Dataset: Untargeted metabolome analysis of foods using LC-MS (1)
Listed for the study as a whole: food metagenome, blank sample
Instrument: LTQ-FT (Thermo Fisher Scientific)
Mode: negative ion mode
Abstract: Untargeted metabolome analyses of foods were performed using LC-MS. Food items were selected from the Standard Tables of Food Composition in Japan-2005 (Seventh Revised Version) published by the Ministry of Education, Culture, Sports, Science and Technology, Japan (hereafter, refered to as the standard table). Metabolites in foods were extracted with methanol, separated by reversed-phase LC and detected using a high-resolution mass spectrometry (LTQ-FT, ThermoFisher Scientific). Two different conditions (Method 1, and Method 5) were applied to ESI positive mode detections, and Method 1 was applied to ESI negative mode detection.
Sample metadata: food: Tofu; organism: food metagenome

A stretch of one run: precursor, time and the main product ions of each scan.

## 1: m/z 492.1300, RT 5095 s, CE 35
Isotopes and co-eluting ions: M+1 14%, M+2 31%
```text
457.112	4
456.270	100
455.402	35
454.244	56
```

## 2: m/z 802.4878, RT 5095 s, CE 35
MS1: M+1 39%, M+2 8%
```text
784.263	32
766.300	5
741.997	12
741.144	6
668.461	7
666.575	5
641.773	6
540.269	13
524.388	7
522.484	12
520.370	7
508.289	37
507.304	11
490.359	6
472.318	5
471.058	5
457.549	10
434.155	5
343.288	36
329.254	4
327.399	19
325.338	5
311.382	100
295.069	15
293.098	13
```

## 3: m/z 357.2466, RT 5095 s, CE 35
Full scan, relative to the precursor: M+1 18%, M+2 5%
```text
341.342	9
339.272	100
323.305	10
```

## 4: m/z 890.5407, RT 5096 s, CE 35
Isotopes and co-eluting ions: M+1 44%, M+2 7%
```text
873.974	5
846.634	13
845.587	5
832.591	100
831.907	24
761.515	28
```

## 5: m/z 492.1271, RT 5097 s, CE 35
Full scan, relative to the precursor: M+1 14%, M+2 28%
```text
456.247	100
455.173	13
454.243	38
```

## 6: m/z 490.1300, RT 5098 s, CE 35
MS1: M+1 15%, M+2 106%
```text
454.182	100
```

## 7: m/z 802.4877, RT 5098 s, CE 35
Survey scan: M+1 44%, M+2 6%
```text
784.552	16
766.540	5
758.856	8
741.370	13
727.905	5
715.338	15
702.614	7
666.762	19
647.204	6
626.468	7
623.008	8
540.392	67
526.783	31
524.639	6
522.395	13
508.791	7
508.162	38
506.209	5
458.048	10
329.225	11
327.333	25
311.292	100
296.335	6
295.278	97
294.270	9
293.229	78
279.329	90
253.197	4
```

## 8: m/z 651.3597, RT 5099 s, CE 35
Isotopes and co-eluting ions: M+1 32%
```text
605.275	100
341.229	30
323.243	7
```

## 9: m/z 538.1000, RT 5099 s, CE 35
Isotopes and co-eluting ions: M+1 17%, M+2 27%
```text
520.233	6
519.243	5
501.942	100
500.063	48
492.553	4
484.127	12
483.250	5
478.319	26
450.089	6
448.109	7
446.289	7
315.761	5
270.891	4
258.874	5
```

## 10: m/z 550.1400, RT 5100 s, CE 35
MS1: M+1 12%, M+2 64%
```text
532.209	4
514.078	26
512.262	6
454.263	100
219.845	64
201.889	12
```

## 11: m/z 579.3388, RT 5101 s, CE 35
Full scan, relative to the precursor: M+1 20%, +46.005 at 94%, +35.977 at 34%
```text
543.042	9
533.043	5
341.260	100
323.212	33
255.259	16
```

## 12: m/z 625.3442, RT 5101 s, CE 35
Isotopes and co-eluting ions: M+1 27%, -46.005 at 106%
```text
579.324	100
```
